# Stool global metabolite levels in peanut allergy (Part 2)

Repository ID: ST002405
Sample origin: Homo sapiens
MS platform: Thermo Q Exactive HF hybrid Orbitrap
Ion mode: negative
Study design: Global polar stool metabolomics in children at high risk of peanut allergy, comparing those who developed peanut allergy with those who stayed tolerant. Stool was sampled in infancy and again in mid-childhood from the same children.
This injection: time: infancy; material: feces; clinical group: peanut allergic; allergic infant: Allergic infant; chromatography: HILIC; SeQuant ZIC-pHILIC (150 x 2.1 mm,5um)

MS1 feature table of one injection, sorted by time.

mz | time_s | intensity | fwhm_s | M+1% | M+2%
114.0552 | 772 | 6.3e4 | 8 | - | -
103.0212 | 773 | 2.4e5 | 7 | - | -
178.0715 | 773 | 1.2e5 | 14 | - | -
193.0827 | 773 | 8.2e4 | 5 | - | -
265.0564 | 773 | 7.6e4 | 17 | - | -
192.9858 | 773 | 7.2e4 | 13 | - | -
188.1035 | 773 | 7.1e4 | 14 | - | -
110.9844 | 773 | 5.5e4 | 14 | - | -
239.0163 | 773 | 5.0e4 | 15 | - | -
122.9668 | 773 | 4.4e4 | 20 | - | -
260.0162 | 774 | 5.5e4 | 36 | - | -
247.0305 | 775 | 1.5e5 | 14 | - | -
247.0566 | 777 | 1.2e5 | 14 | - | -
111.0191 | 777 | 6.9e4 | 28 | - | -
227.0193 | 778 | 2.0e5 | 14 | - | -
178.0717 | 778 | 6.5e4 | 6 | - | -
94.9627 | 778 | 4.3e4 | 34 | - | -
115.0756 | 779 | 1.1e5 | 19 | - | -
127.0757 | 779 | 1.1e5 | 9 | - | -
192.9865 | 779 | 9.8e4 | 9 | - | -
729.1538 | 780 | 6.4e4 | 14 | 18 | -
297.0464 | 780 | 4.5e4 | 14 | - | -
325.0774 | 782 | 3.0e5 | 18 | 11 | -
148.9908 | 782 | 1.7e5 | 10 | - | -
364.0732 | 782 | 1.4e5 | 14 | - | -
309.0826 | 782 | 8.3e4 | 14 | 10 | -
307.0668 | 782 | 6.8e4 | 19 | 21 | -
101.0599 | 782 | 6.4e4 | 26 | - | -
271.0459 | 782 | 4.7e4 | 17 | - | -
166.0537 | 783 | 8.6e4 | 20 | - | -
114.0552 | 783 | 5.1e4 | 22 | - | -
333.0592 | 784 | 8.3e4 | 13 | - | -
146.9971 | 784 | 6.3e4 | 13 | - | -
187.0245 | 786 | 1.3e5 | 13 | - | -
135.0181 | 786 | 6.6e4 | 5 | - | -
113.0235 | 787 | 7.2e4 | 27 | - | -
111.0191 | 787 | 6.4e4 | 10 | - | -
71.0127 | 787 | 4.6e4 | 25 | - | -
132.9856 | 788 | 2.3e5 | 6 | - | -
200.9858 | 788 | 1.6e5 | 13 | - | -
192.9865 | 788 | 1.3e5 | 6 | - | -
95.9791 | 788 | 6.2e4 | 22 | - | -
148.9907 | 788 | 6.1e4 | 6 | - | -
327.0933 | 788 | 4.7e4 | 44 | 13 | -
190.0354 | 790 | 9.8e4 | 12 | - | -
633.2245 | 790 | 6.6e4 | 21 | 31 | -
87.0078 | 790 | 6.2e4 | 19 | - | -
189.0039 | 790 | 5.8e4 | 17 | - | -
101.0598 | 790 | 4.8e4 | 5 | - | -
639.1093 | 790 | 4.6e4 | 14 | 12 | -
235.0457 | 791 | 1.9e5 | 29 | - | -
327.0566 | 791 | 1.1e5 | 13 | 12 | -
189.0035 | 791 | 6.3e4 | 17 | - | -
111.0191 | 791 | 6.1e4 | 10 | - | -
398.0728 | 791 | 5.5e4 | 16 | 34 | -
73.0284 | 792 | 2.0e5 | 24 | - | -
205.0349 | 793 | 3.0e5 | 17 | 7 | -
143.1070 | 793 | 2.1e5 | 250 | - | -
171.1385 | 793 | 6.1e4 | 54 | - | -
215.0169 | 795 | 2.7e5 | 43 | - | -
279.0832 | 795 | 1.9e5 | 17 | 10 | -
101.0597 | 795 | 5.7e4 | 14 | - | -
260.1250 | 795 | 4.5e4 | 17 | - | -
115.0756 | 796 | 8.8e4 | 19 | - | -
131.0707 | 796 | 4.3e4 | 17 | - | -
122.9669 | 796 | 4.2e4 | 21 | - | -
133.0407 | 797 | 1.8e5 | 12 | - | -
193.0836 | 797 | 1.6e5 | 5 | - | -
192.9881 | 797 | 7.3e4 | 4 | - | -
165.0187 | 797 | 6.4e4 | 16 | - | -
89.0386 | 797 | 5.8e4 | 7 | - | -
76.9689 | 797 | 4.4e4 | 100 | - | -
98.0237 | 797 | 4.2e4 | 34 | - | -
117.0184 | 799 | 1.7e5 | 9 | - | -
143.0707 | 799 | 5.0e4 | 41 | - | -
387.0781 | 800 | 1.7e5 | 29 | 16 | -
151.0394 | 800 | 4.5e4 | 31 | - | -
93.0003 | 800 | 4.3e4 | 68 | - | -
103.0392 | 800 | 4.2e4 | 57 | - | -
243.0507 | 801 | 5.9e4 | 16 | - | -
89.0080 | 801 | 5.6e4 | 9 | - | -
114.0552 | 801 | 5.1e4 | 17 | - | -
192.9858 | 803 | 1.8e5 | 11 | 6 | -
87.0077 | 803 | 8.1e4 | 22 | - | -
95.9791 | 803 | 5.8e4 | 38 | - | -
111.0190 | 803 | 5.4e4 | 8 | - | -
117.0549 | 803 | 4.8e4 | 43 | - | -
209.0120 | 803 | 4.7e4 | 14 | - | -
131.0343 | 804 | 1.4e5 | 20 | - | -
166.0537 | 804 | 9.0e4 | 25 | - | -
372.0476 | 804 | 5.2e4 | 27 | - | -
134.9604 | 804 | 5.0e4 | 26 | - | -
131.0707 | 804 | 4.5e4 | 22 | - | -
91.0388 | 804 | 4.4e4 | 20 | - | -
321.0462 | 805 | 2.0e5 | 13 | 19 | -
503.1619 | 805 | 1.4e5 | 20 | 23 | 5
127.0757 | 805 | 1.0e5 | 64 | - | -
133.0408 | 805 | 6.3e4 | 13 | - | -
194.0450 | 805 | 5.6e4 | 12 | - | -
122.0239 | 805 | 5.1e4 | 9 | - | -
143.0217 | 805 | 4.1e4 | 14 | - | -
121.0287 | 806 | 1.4e5 | 43 | 7 | -
203.0191 | 806 | 1.2e5 | 13 | - | -
117.0185 | 806 | 9.6e4 | 14 | - | -
203.0668 | 806 | 9.0e4 | 12 | - | -
129.0550 | 806 | 4.7e4 | 13 | - | -
250.0568 | 806 | 4.4e4 | 16 | - | -
371.0441 | 808 | 2.9e5 | 28 | - | -
195.0504 | 808 | 7.3e4 | 34 | - | -
111.0078 | 808 | 4.8e4 | 19 | - | -
93.0004 | 808 | 4.5e4 | 36 | - | -
320.0620 | 808 | 4.2e4 | 13 | - | -
359.1194 | 809 | 2.7e5 | 15 | - | -
263.0384 | 809 | 2.6e5 | 16 | 8 | -
201.0374 | 809 | 1.7e5 | 16 | - | -
192.0511 | 809 | 1.2e5 | 16 | - | -
113.0235 | 809 | 1.2e5 | 20 | - | -
245.1252 | 809 | 1.2e5 | 15 | - | -
409.0608 | 809 | 1.1e5 | 33 | 15 | -
365.0721 | 809 | 1.0e5 | 11 | - | -
95.0127 | 809 | 8.7e4 | 8 | - | -
89.0384 | 809 | 5.8e4 | 39 | - | -
305.0514 | 809 | 5.6e4 | 41 | - | -
221.0597 | 809 | 5.3e4 | 16 | - | -
381.0844 | 809 | 4.9e4 | 14 | - | -
96.9765 | 809 | 4.5e4 | 11 | - | -
128.0346 | 809 | 4.4e4 | 16 | - | -
117.0548 | 809 | 4.1e4 | 16 | - | -
192.9879 | 811 | 1.4e5 | 9 | - | -
91.9997 | 811 | 5.6e4 | 14 | - | -
235.0133 | 811 | 5.3e4 | 19 | - | -
262.0108 | 811 | 4.8e4 | 19 | - | -
373.0988 | 811 | 4.4e4 | 15 | - | -
139.0030 | 812 | 2.7e5 | 12 | 5 | -
69.0335 | 812 | 1.8e5 | 11 | - | -
115.0756 | 812 | 1.0e5 | 16 | - | -
175.0243 | 812 | 9.8e4 | 13 | - | -
141.0187 | 812 | 9.8e4 | 14 | - | -
161.0086 | 812 | 7.4e4 | 12 | - | -
245.0284 | 812 | 5.9e4 | 26 | - | -
225.0613 | 812 | 5.3e4 | 16 | - | -
75.0076 | 812 | 5.3e4 | 88 | - | -
151.0395 | 812 | 4.8e4 | 31 | - | -
174.9856 | 812 | 4.1e4 | 39 | - | -
152.9858 | 813 | 3.0e5 | 11 | - | -
179.0116 | 813 | 1.0e5 | 9 | - | -
300.0724 | 813 | 6.2e4 | 11 | - | -
274.1407 | 813 | 4.7e4 | 19 | - | -
123.9014 | 813 | 4.4e4 | 15 | - | -
206.9906 | 813 | 4.2e4 | 15 | - | -
243.0179 | 814 | 1.1e5 | 19 | - | -
95.0128 | 814 | 8.6e4 | 7 | - | -
101.0598 | 814 | 6.9e4 | 26 | - | -
313.0565 | 814 | 5.1e4 | 19 | - | -
131.0343 | 816 | 5.9e4 | 27 | - | -
306.0829 | 816 | 4.5e4 | 15 | - | -
105.9351 | 816 | 4.3e4 | 36 | - | -
92.0207 | 817 | 4.8e4 | 42 | - | -
293.0515 | 817 | 4.7e4 | 41 | - | -
117.0550 | 817 | 4.1e4 | 26 | - | -
101.0235 | 819 | 1.4e5 | 30 | - | -
171.1385 | 819 | 5.7e4 | 14 | - | -
143.0709 | 819 | 4.2e4 | 35 | - | -
139.0031 | 820 | 8.7e4 | 5 | - | -
73.0284 | 821 | 1.9e5 | 184 | - | -
182.9965 | 821 | 1.1e5 | 15 | - | -
501.1464 | 822 | 1.7e5 | 30 | 18 | -
91.0389 | 822 | 4.2e4 | 16 | - | -
117.0185 | 824 | 7.9e4 | 16 | - | -
129.0186 | 824 | 7.4e4 | 9 | - | -
115.0756 | 825 | 1.0e5 | 24 | - | -
345.0827 | 825 | 4.8e4 | 19 | - | -
317.1466 | 826 | 7.3e4 | 16 | - | -
421.0659 | 826 | 7.2e4 | 26 | - | -
89.0388 | 826 | 4.9e4 | 7 | - | -
419.0983 | 826 | 4.7e4 | 23 | - | -
357.1038 | 829 | 2.0e5 | 14 | 14 | 4
101.0599 | 829 | 5.6e4 | 15 | - | -
74.9927 | 830 | 6.7e4 | 29 | - | -
95.9792 | 830 | 6.7e4 | 61 | - | -
285.1316 | 830 | 4.3e4 | 12 | - | -
101.0234 | 831 | 1.3e5 | 10 | - | -
244.1666 | 832 | 2.8e5 | 25 | 8 | -
247.0457 | 832 | 1.6e5 | 15 | - | -
89.0085 | 836 | 4.3e4 | 13 | - | -
341.1088 | 837 | 1.2e5 | 17 | 12 | -
89.0389 | 837 | 4.7e4 | 12 | - | -
111.0192 | 837 | 4.7e4 | 16 | - | -
275.0409 | 844 | 4.4e4 | 47 | 12 | -
101.0598 | 845 | 7.2e4 | 39 | - | -
92.0207 | 845 | 5.2e4 | 16 | - | -
122.9667 | 847 | 9.5e4 | 62 | - | -
172.9573 | 847 | 7.7e4 | 59 | - | -
101.0234 | 848 | 1.3e5 | 92 | - | -
166.9568 | 848 | 1.1e5 | 65 | - | -
335.1572 | 848 | 6.2e4 | 15 | - | -
203.0556 | 852 | 2.0e5 | 12 | 5 | -
230.9965 | 853 | 6.7e4 | 19 | - | -
89.0387 | 853 | 4.7e4 | 8 | - | -
203.1032 | 857 | 1.4e5 | 14 | 6 | -
289.0673 | 859 | 1.1e5 | 13 | 11 | -
188.9388 | 859 | 1.0e5 | 61 | - | -
259.0126 | 859 | 5.7e4 | 18 | 9 | -
325.0773 | 861 | 1.5e5 | 38 | 11 | -
307.1506 | 861 | 4.8e4 | 18 | - | -
146.9654 | 861 | 4.4e4 | 51 | - | -
129.0549 | 861 | 4.1e4 | 7 | - | -
74.9927 | 863 | 7.1e4 | 33 | - | -
95.9791 | 863 | 6.5e4 | 26 | - | -
290.0879 | 863 | 6.2e4 | 13 | 13 | -
117.0185 | 863 | 6.1e4 | 40 | - | -
111.0191 | 863 | 4.9e4 | 25 | - | -
89.0084 | 864 | 5.0e4 | 10 | - | -
93.0002 | 864 | 4.1e4 | 52 | - | -
168.9805 | 865 | 2.5e5 | 13 | 2 | 2
89.0386 | 865 | 5.0e4 | 7 | - | -
134.9604 | 865 | 4.4e4 | 60 | - | -
156.9425 | 868 | 6.6e4 | 49 | - | -
236.0230 | 869 | 2.7e5 | 11 | 5 | 3
143.0342 | 870 | 9.7e4 | 14 | 7 | -
91.0388 | 873 | 4.6e4 | 61 | - | -
350.0726 | 875 | 1.1e5 | 15 | 9 | -
92.0205 | 875 | 6.0e4 | 109 | 5 | -
156.9424 | 875 | 5.8e4 | 13 | - | -
189.0874 | 877 | 1.1e5 | 15 | - | -
117.0183 | 877 | 5.0e4 | 20 | - | -
219.0506 | 879 | 6.5e4 | 23 | 8 | -
111.0190 | 879 | 5.1e4 | 32 | - | -
127.0756 | 880 | 8.8e4 | 240 | - | -
189.0399 | 882 | 1.8e5 | 13 | 5 | -
259.0457 | 883 | 1.0e5 | 17 | 12 | -
260.1248 | 883 | 5.3e4 | 17 | - | -
246.0615 | 887 | 8.0e4 | 13 | - | -
95.9791 | 887 | 5.9e4 | 15 | - | -
267.9952 | 888 | 6.4e4 | 8 | - | -
295.0667 | 888 | 5.9e4 | 11 | - | -
233.0661 | 888 | 4.7e4 | 9 | - | -
293.0511 | 890 | 2.5e5 | 6 | 7 | -
278.0336 | 890 | 1.7e5 | 6 | - | -
217.0348 | 890 | 5.9e4 | 9 | - | -
129.0186 | 890 | 4.2e4 | 8 | - | -
224.9056 | 890 | 4.1e4 | 29 | - | -
321.0457 | 891 | 5.0e4 | 9 | - | -
275.0406 | 891 | 4.7e4 | 23 | - | -
300.9867 | 892 | 2.3e5 | 6 | - | -
96.9412 | 892 | 9.5e4 | 6 | - | -
91.0388 | 893 | 4.5e4 | 26 | - | -
96.9756 | 894 | 1.7e5 | 5 | - | -
89.0080 | 894 | 6.0e4 | 12 | - | -
129.0549 | 894 | 4.5e4 | 15 | - | -
151.0392 | 894 | 4.3e4 | 42 | - | -
117.0548 | 894 | 4.2e4 | 42 | - | -
238.8908 | 896 | 7.5e4 | 16 | - | -
180.9418 | 896 | 7.4e4 | 17 | - | -
456.8074 | 896 | 5.7e4 | 12 | - | -
129.0184 | 896 | 4.5e4 | 7 | - | -
97.9582 | 897 | 7.9e4 | 11 | - | -
111.0190 | 897 | 5.6e4 | 26 | - | -
143.0705 | 897 | 4.4e4 | 11 | - | -
174.9367 | 898 | 1.5e5 | 11 | - | -
195.9261 | 898 | 1.5e5 | 9 | - | -
314.8765 | 898 | 1.2e5 | 11 | - | -
97.9584 | 898 | 7.4e4 | 7 | - | -
152.9169 | 898 | 6.8e4 | 15 | - | -
218.9048 | 898 | 4.9e4 | 11 | - | -
136.9518 | 898 | 4.8e4 | 10 | - | -
232.0458 | 898 | 4.3e4 | 17 | - | -
168.9624 | 898 | 4.3e4 | 6 | - | -
336.8584 | 900 | 1.3e5 | 12 | - | -
96.9758 | 901 | 2.2e5 | 5 | - | -
143.1181 | 901 | 8.0e4 | 23 | 7 | -
361.0077 | 901 | 5.0e4 | 13 | - | -
391.0184 | 902 | 7.1e4 | 14 | - | -
260.8730 | 902 | 4.5e4 | 20 | - | -
91.0389 | 902 | 4.3e4 | 9 | - | -
449.0240 | 903 | 2.1e5 | 6 | 11 | -
173.0084 | 903 | 2.1e5 | 9 | - | -
158.9338 | 903 | 1.3e5 | 24 | - | -
101.0597 | 903 | 7.1e4 | 20 | - | -
383.0077 | 903 | 4.6e4 | 33 | 11 | -
173.0086 | 904 | 1.5e5 | 14 | - | -
129.0184 | 904 | 8.3e4 | 9 | - | -
310.0056 | 904 | 7.1e4 | 15 | 13 | -
318.0464 | 906 | 7.3e4 | 9 | 7 | -
353.0723 | 906 | 4.6e4 | 9 | - | -
116.9275 | 908 | 4.6e4 | 13 | - | -
187.0241 | 909 | 6.9e4 | 13 | - | -
174.9813 | 912 | 2.2e5 | 9 | - | -
557.0992 | 912 | 5.4e4 | 16 | - | -
87.0076 | 913 | 9.4e4 | 15 | - | -
89.0386 | 913 | 6.4e4 | 24 | - | -
122.9665 | 913 | 6.2e4 | 8 | - | -
278.0460 | 913 | 5.0e4 | 13 | - | -
174.9834 | 915 | 1.8e5 | 20 | - | -
80.0106 | 915 | 7.2e4 | 81 | - | -
76.9688 | 915 | 4.4e4 | 29 | - | -
128.0344 | 915 | 4.1e4 | 19 | - | -
166.0536 | 916 | 1.0e5 | 94 | - | -
218.9881 | 916 | 8.8e4 | 15 | - | -
151.0393 | 916 | 5.6e4 | 31 | - | -
174.4759 | 916 | 5.4e4 | 5 | - | -
175.5746 | 916 | 5.2e4 | 5 | - | -
114.0551 | 916 | 4.4e4 | 15 | - | -
113.0234 | 916 | 4.1e4 | 13 | - | -
373.0383 | 917 | 1.5e5 | 17 | 13 | -
615.1408 | 917 | 1.4e5 | 21 | 23 | 5
134.9603 | 917 | 6.5e4 | 51 | - | -
74.9896 | 917 | 6.4e4 | 222 | - | -
101.0597 | 917 | 6.2e4 | 12 | - | -
188.9385 | 917 | 5.5e4 | 15 | - | -
353.0612 | 917 | 5.4e4 | 13 | - | -
197.0061 | 919 | 2.7e5 | 13 | 5 | -
131.0341 | 919 | 1.3e5 | 20 | - | -
89.0079 | 919 | 6.2e4 | 17 | - | -
95.9791 | 919 | 5.8e4 | 32 | - | -
91.0388 | 919 | 4.5e4 | 19 | - | -
89.0381 | 920 | 5.8e4 | 36 | - | -
131.0705 | 920 | 4.8e4 | 74 | - | -
307.0664 | 920 | 4.2e4 | 18 | - | -
87.0076 | 923 | 1.8e5 | 13 | - | -
117.0184 | 923 | 6.3e4 | 24 | - | -
161.0449 | 923 | 6.1e4 | 31 | - | -
129.0548 | 924 | 5.6e4 | 32 | - | -
174.4757 | 924 | 4.4e4 | 8 | - | -
117.0548 | 925 | 5.0e4 | 11 | - | -
93.0002 | 928 | 4.8e4 | 20 | - | -
105.9350 | 929 | 4.6e4 | 18 | - | -
116.9276 | 930 | 5.2e4 | 40 | - | -
517.1408 | 932 | 1.9e5 | 14 | 20 | -
156.9424 | 932 | 7.9e4 | 24 | - | -
151.0394 | 933 | 4.4e4 | 30 | - | -
92.0205 | 934 | 5.8e4 | 40 | - | -
89.0083 | 936 | 5.3e4 | 6 | - | -
458.0609 | 939 | 4.8e4 | 89 | - | -
89.0080 | 940 | 5.5e4 | 9 | - | -
102.0550 | 941 | 1.2e5 | 110 | - | -
122.9667 | 943 | 1.2e5 | 27 | - | -
633.1517 | 943 | 7.5e4 | 20 | 24 | 9
165.0398 | 944 | 2.7e5 | 49 | 3 | -
282.0287 | 944 | 8.3e4 | 69 | - | -
129.1025 | 945 | 8.2e4 | 23 | 8 | -
91.0389 | 945 | 4.8e4 | 32 | - | -
111.0190 | 947 | 4.7e4 | 7 | - | -
117.0184 | 949 | 8.4e4 | 31 | - | -
101.0234 | 951 | 9.6e4 | 155 | - | -
247.1296 | 954 | 9.3e4 | 21 | - | -
89.0385 | 954 | 5.4e4 | 4 | - | -
96.9763 | 954 | 4.4e4 | 5 | - | -
156.9425 | 955 | 1.0e5 | 28 | - | -
161.0450 | 955 | 4.9e4 | 89 | 4 | -
122.9666 | 956 | 1.5e5 | 10 | - | -
140.9649 | 956 | 4.3e4 | 57 | - | -
111.0191 | 960 | 5.0e4 | 39 | - | -
89.0388 | 962 | 4.2e4 | 6 | - | -
89.0381 | 965 | 5.0e4 | 7 | - | -
89.0082 | 970 | 5.5e4 | 22 | - | -
101.0598 | 972 | 7.4e4 | 91 | - | -
134.9604 | 973 | 5.0e4 | 52 | - | -
89.0388 | 975 | 5.3e4 | 17 | - | -
91.0389 | 977 | 4.4e4 | 22 | - | -
89.0079 | 978 | 4.5e4 | 7 | - | -
237.0071 | 979 | 8.6e4 | 13 | 9 | -
197.0087 | 979 | 6.2e4 | 22 | 8 | -
89.0383 | 985 | 5.6e4 | 13 | - | -
95.9791 | 987 | 7.9e4 | 113 | - | -
105.9350 | 987 | 4.2e4 | 18 | - | -
90.0267 | 989 | 9.0e4 | 228 | - | -
89.0386 | 991 | 5.6e4 | 21 | - | -
117.0185 | 994 | 6.1e4 | 16 | - | -
89.0085 | 995 | 5.6e4 | 21 | - | -
91.0389 | 997 | 5.2e4 | 40 | - | -
117.0185 | 999 | 5.0e4 | 16 | - | -
288.0363 | 1002 | 2.6e5 | 15 | 7 | -
183.0218 | 1004 | 5.0e4 | 15 | 20 | -
235.9532 | 1007 | 6.9e4 | 338 | - | -
89.0382 | 1007 | 4.9e4 | 6 | - | -
140.9649 | 1007 | 4.4e4 | 26 | - | -
89.0080 | 1009 | 5.4e4 | 13 | - | -
122.9667 | 1010 | 1.6e5 | 62 | - | -
105.9352 | 1016 | 4.3e4 | 9 | - | -
74.9927 | 1018 | 9.5e4 | 129 | - | -
116.9277 | 1019 | 1.5e5 | 115 | - | -
89.0083 | 1021 | 5.6e4 | 14 | - | -
136.0760 | 1024 | 1.3e5 | 41 | 8 | -
194.9054 | 1024 | 5.6e4 | 160 | - | -
385.0623 | 1028 | 8.5e4 | 18 | - | -
111.0192 | 1029 | 4.6e4 | 26 | - | -
249.1454 | 1035 | 9.9e4 | 19 | 7 | -
96.9763 | 1035 | 4.9e4 | 87 | - | -
117.0185 | 1035 | 4.8e4 | 47 | - | -
101.0598 | 1039 | 7.0e4 | 38 | - | -
180.9576 | 1039 | 4.6e4 | 62 | - | -
89.0386 | 1041 | 5.9e4 | 29 | - | -
184.9674 | 1044 | 9.7e4 | 154 | - | -
96.9591 | 1044 | 6.0e4 | 64 | - | -
121.0287 | 1046 | 1.5e5 | 244 | 6 | -
89.0078 | 1046 | 4.5e4 | 10 | - | -
122.9667 | 1047 | 1.7e5 | 34 | - | -
89.0082 | 1047 | 6.0e4 | 41 | - | -
136.0760 | 1048 | 7.4e4 | 15 | - | -
